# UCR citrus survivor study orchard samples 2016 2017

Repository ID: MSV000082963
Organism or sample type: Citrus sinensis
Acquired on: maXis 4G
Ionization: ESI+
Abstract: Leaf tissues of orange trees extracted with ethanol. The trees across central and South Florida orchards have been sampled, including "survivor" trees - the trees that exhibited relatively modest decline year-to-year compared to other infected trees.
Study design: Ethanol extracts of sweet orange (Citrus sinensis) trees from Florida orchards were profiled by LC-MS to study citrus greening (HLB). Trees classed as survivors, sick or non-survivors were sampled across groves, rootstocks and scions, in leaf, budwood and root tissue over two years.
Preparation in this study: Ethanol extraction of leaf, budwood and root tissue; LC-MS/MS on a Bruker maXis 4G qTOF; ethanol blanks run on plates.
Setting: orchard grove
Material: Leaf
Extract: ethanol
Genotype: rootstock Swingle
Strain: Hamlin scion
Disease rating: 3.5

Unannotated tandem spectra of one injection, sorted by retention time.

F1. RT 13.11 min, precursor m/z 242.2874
[82.948 74] | [118.967 54] | [141.986 100] | [162.907 86] | [163.098 51] | [174.089 46] | [181.181 31] | [188.064 57] | [192.876 66] | [204.891 57] | [215.107 80] | [228.888 63].

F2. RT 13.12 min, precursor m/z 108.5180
[98.512 29] | [108.516 100].

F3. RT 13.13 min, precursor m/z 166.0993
[83.065 7] | [98.095 9] | [123.095 13] | [124.040 10] | [124.072 4] | [124.089 16] | [125.082 6] | [126.053 8] | [127.109 7] | [138.101 7] | [149.066 3] | [149.083 5] | [150.092 7] | [166.099 100].

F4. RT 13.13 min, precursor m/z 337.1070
[79.050 4] | [95.069 8] | [152.084 10] | [153.127 10] | [184.059 6] | [186.987 5] | [190.899 8] | [208.116 6] | [208.911 6] | [222.979 7] | [240.075 7] | [253.143 6] | [257.910 7] | [272.196 10] | [277.189 7] | [288.855 7] | [293.917 7] | [298.165 11] | [331.973 8] | [334.947 9] | [337.106 100].

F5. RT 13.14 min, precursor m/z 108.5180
[99.511 84] | [106.015 44] | [108.516 100].

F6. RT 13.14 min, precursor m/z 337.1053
[84.055 8] | [91.056 5] | [108.093 8] | [165.990 5] | [168.088 9] | [190.895 12] | [200.941 6] | [227.162 8] | [252.914 7] | [289.136 6] | [290.867 10] | [294.876 10] | [296.153 6] | [298.095 9] | [321.688 9] | [326.883 5] | [330.122 13] | [335.176 13] | [337.105 100].

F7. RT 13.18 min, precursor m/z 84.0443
[79.000 13] | [84.045 100].

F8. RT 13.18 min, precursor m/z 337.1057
[82.946 7] | [109.064 6] | [109.100 5] | [111.084 7] | [117.951 8] | [171.109 9] | [190.903 9] | [212.127 6] | [222.061 7] | [249.140 5] | [251.295 6] | [269.969 5] | [315.699 6] | [320.668 5] | [335.186 6] | [335.384 5] | [337.105 100].

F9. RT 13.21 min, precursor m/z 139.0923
[83.088 21] | [96.069 19] | [110.071 10] | [111.091 30] | [115.958 8] | [116.960 21] | [117.978 15] | [119.024 22] | [121.037 14] | [127.014 19] | [132.961 11] | [133.981 28] | [139.091 100].

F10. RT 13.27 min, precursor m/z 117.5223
[75.946 100].

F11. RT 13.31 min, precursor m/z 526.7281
[110.104 7] | [168.916 5] | [172.100 7] | [189.105 11] | [189.832 5] | [190.903 100] | [191.897 18] | [203.016 9] | [208.884 5] | [208.913 48] | [220.045 6] | [226.948 7] | [231.040 9] | [245.217 10] | [285.011 7] | [316.867 6] | [329.088 7] | [337.114 7] | [356.863 9] | [358.728 7] | [359.169 9] | [361.008 16] | [387.371 8] | [456.055 6] | [473.286 6] | [473.355 9] | [479.994 6] | [486.916 6] | [501.828 8] | [503.705 9] | [506.786 10] | [511.414 6] | [523.420 13] | [523.766 8] | [524.329 6] | [524.527 8].

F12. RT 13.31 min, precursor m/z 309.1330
[78.055 11] | [135.104 10] | [137.077 8] | [140.902 15] | [142.961 7] | [164.105 6] | [174.005 8] | [221.033 5] | [237.109 11] | [251.086 11] | [251.185 10] | [267.091 6] | [288.841 6] | [290.102 6] | [307.197 7] | [307.272 7] | [309.132 100].

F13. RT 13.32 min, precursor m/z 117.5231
[104.021 100] | [115.969 64].

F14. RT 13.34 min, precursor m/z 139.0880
[80.948 8] | [108.015 16] | [115.965 10] | [116.971 26] | [120.077 8] | [122.095 14] | [123.087 10] | [139.089 100].

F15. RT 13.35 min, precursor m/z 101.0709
[98.007 10] | [101.071 100].

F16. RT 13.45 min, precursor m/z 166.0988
[80.051 7] | [83.059 6] | [84.043 11] | [107.063 13] | [122.071 11] | [124.087 63] | [125.073 19] | [135.097 13] | [137.095 9] | [139.101 9] | [148.087 8] | [166.096 100].

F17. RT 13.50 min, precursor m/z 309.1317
[82.946 7] | [140.896 5] | [142.890 8] | [169.037 10] | [173.084 7] | [193.971 7] | [201.000 12] | [208.106 8] | [210.890 10] | [225.910 8] | [227.086 12] | [228.995 8] | [233.101 8] | [247.093 7] | [266.292 10] | [267.103 7] | [269.067 8] | [276.344 12] | [283.872 6] | [296.058 11] | [307.056 13] | [307.186 22] | [309.132 100].

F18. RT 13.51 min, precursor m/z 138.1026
[80.048 8] | [96.081 6] | [110.096 9] | [116.972 6] | [122.069 4] | [138.105 100].

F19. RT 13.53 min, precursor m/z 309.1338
[80.943 14] | [82.945 5] | [95.085 7] | [159.078 8] | [162.891 6] | [187.129 6] | [191.989 6] | [208.090 4] | [213.091 7] | [227.952 7] | [240.120 7] | [241.020 5] | [260.871 6] | [270.149 9] | [282.853 7] | [309.134 100].

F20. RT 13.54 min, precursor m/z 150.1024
[80.947 18] | [81.066 9] | [83.056 8] | [91.055 8] | [95.038 9] | [105.034 5] | [106.087 8] | [108.911 14] | [109.077 6] | [110.034 9] | [110.081 10] | [116.979 17] | [124.961 10] | [127.050 10] | [133.078 9] | [134.066 5] | [135.068 7] | [139.968 5] | [150.105 100].

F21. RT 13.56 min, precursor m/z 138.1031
[95.061 4] | [116.971 14] | [121.071 4] | [138.104 100].

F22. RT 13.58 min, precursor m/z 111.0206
[86.060 8] | [88.003 17] | [89.005 10] | [92.945 5] | [96.011 6] | [97.010 81] | [97.036 10] | [98.007 11] | [102.958 7] | [106.015 100] | [107.013 13] | [108.013 7] | [109.071 8] | [111.020 6].

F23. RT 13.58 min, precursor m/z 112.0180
[78.997 9] | [88.005 65] | [88.983 9] | [89.002 9] | [92.903 8] | [96.902 7] | [97.011 100] | [98.006 79] | [99.005 6] | [100.014 22] | [106.016 81] | [106.996 8] | [107.011 11] | [108.056 11] | [109.015 23] | [110.016 33].

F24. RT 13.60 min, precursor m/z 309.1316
[82.940 7] | [90.976 10] | [114.875 6] | [158.938 5] | [164.117 8] | [184.979 6] | [209.155 11] | [240.152 7] | [242.848 9] | [256.928 7] | [256.998 8] | [260.861 9] | [264.043 10] | [268.295 16] | [294.139 5] | [307.168 8] | [309.131 100].

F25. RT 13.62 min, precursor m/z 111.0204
[87.005 9] | [88.004 37] | [89.003 12] | [93.042 9] | [96.978 10] | [97.010 100] | [97.077 11] | [98.007 17] | [100.014 29] | [103.052 15] | [106.015 80] | [107.013 22] | [108.012 8] | [108.997 12] | [109.019 44] | [111.022 14].

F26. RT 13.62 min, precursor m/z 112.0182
[79.940 10] | [79.996 6] | [88.006 39] | [89.003 16] | [97.011 100] | [97.130 8] | [98.007 45] | [100.015 12] | [100.864 10] | [101.004 5] | [106.015 66] | [107.013 55] | [109.020 12] | [110.016 15] | [112.020 11].

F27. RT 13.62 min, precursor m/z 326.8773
[90.976 70] | [98.919 10] | [107.968 9] | [116.971 25] | [158.962 54] | [159.975 18] | [179.987 21] | [184.056 12] | [190.896 31] | [199.168 11] | [210.117 11] | [210.884 17] | [212.881 10] | [213.050 10] | [222.875 13] | [230.877 10] | [233.907 9] | [238.882 26] | [239.068 21] | [243.895 28] | [251.909 14] | [253.909 9] | [259.103 10] | [261.897 100] | [263.893 21] | [271.104 17] | [279.851 9] | [279.883 12] | [279.906 36] | [280.908 18] | [281.904 11] | [282.024 10] | [285.118 41] | [296.111 10] | [325.218 14] | [325.328 18].

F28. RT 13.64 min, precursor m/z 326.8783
[90.976 100] | [117.966 15] | [120.965 16] | [155.091 14] | [158.965 70] | [184.962 11] | [190.974 18] | [192.871 12] | [202.878 12] | [210.885 36] | [217.041 12] | [228.896 20] | [229.061 19] | [231.906 12] | [233.903 32] | [240.813 14] | [246.885 14] | [251.915 35] | [253.926 16] | [255.062 13] | [261.896 93] | [262.894 18] | [264.930 17] | [266.140 13] | [267.136 13] | [270.175 15] | [271.101 47] | [279.898 21] | [281.083 18] | [281.121 13] | [281.894 21] | [282.285 15] | [284.913 50] | [285.109 30] | [301.927 12] | [308.255 14].

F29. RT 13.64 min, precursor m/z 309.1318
[82.942 10] | [83.083 11] | [137.052 9] | [158.961 8] | [167.915 10] | [170.156 11] | [207.214 11] | [213.087 11] | [225.066 8] | [251.900 11] | [269.078 11] | [285.070 12] | [288.857 5] | [290.132 12] | [291.029 8] | [307.077 13] | [307.183 11] | [309.131 100].

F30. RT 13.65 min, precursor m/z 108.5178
[98.951 100].

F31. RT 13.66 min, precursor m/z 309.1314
[80.948 24] | [82.944 11] | [90.981 13] | [140.972 13] | [153.986 7] | [179.064 6] | [184.875 7] | [190.903 6] | [200.802 10] | [200.891 7] | [213.055 8] | [250.260 15] | [267.222 8] | [268.156 19] | [284.173 11] | [307.225 16] | [309.132 100].

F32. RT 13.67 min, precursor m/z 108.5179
[97.513 40] | [108.518 100].

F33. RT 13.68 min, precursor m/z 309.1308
[82.947 9] | [107.967 8] | [120.028 17] | [138.908 20] | [140.989 7] | [182.033 9] | [198.027 8] | [224.002 8] | [231.144 5] | [240.973 8] | [251.242 6] | [252.901 6] | [253.112 8] | [268.303 5] | [309.132 100].

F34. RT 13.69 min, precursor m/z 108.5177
[107.966 38] | [108.080 100] | [108.511 24].

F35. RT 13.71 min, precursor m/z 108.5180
[107.966 24] | [108.056 74] | [108.077 100] | [108.909 48].

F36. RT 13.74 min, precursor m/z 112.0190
[88.005 38] | [89.000 32] | [96.985 6] | [97.010 100] | [98.007 56] | [99.112 9] | [100.008 11] | [101.015 7] | [106.015 56] | [107.012 55] | [109.015 13] | [110.015 9] | [112.020 7].

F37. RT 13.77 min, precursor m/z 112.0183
[88.005 16] | [89.001 8] | [91.010 3] | [97.010 100] | [97.108 2] | [98.008 17] | [100.011 7] | [106.014 39] | [107.014 8] | [109.021 17] | [112.019 7].

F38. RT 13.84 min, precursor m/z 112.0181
[79.002 9] | [85.044 5] | [88.001 17] | [89.003 22] | [97.010 100] | [98.008 20] | [98.887 5] | [100.017 9] | [101.925 5] | [106.017 52] | [107.013 7] | [109.018 20] | [109.999 6] | [110.016 5] | [110.059 6].

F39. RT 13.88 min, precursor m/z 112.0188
[78.998 21] | [84.068 11] | [84.947 8] | [88.005 35] | [89.001 13] | [97.010 100] | [98.009 30] | [99.004 14] | [100.010 17] | [101.016 14] | [106.015 69] | [107.014 68] | [109.019 25] | [109.050 8] | [110.016 11].

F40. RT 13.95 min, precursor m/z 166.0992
[74.920 11] | [86.065 16] | [91.056 9] | [107.928 10] | [120.974 7] | [124.063 15] | [124.086 42] | [125.078 17] | [126.069 17] | [128.950 14] | [148.091 6] | [149.085 19] | [166.100 100].
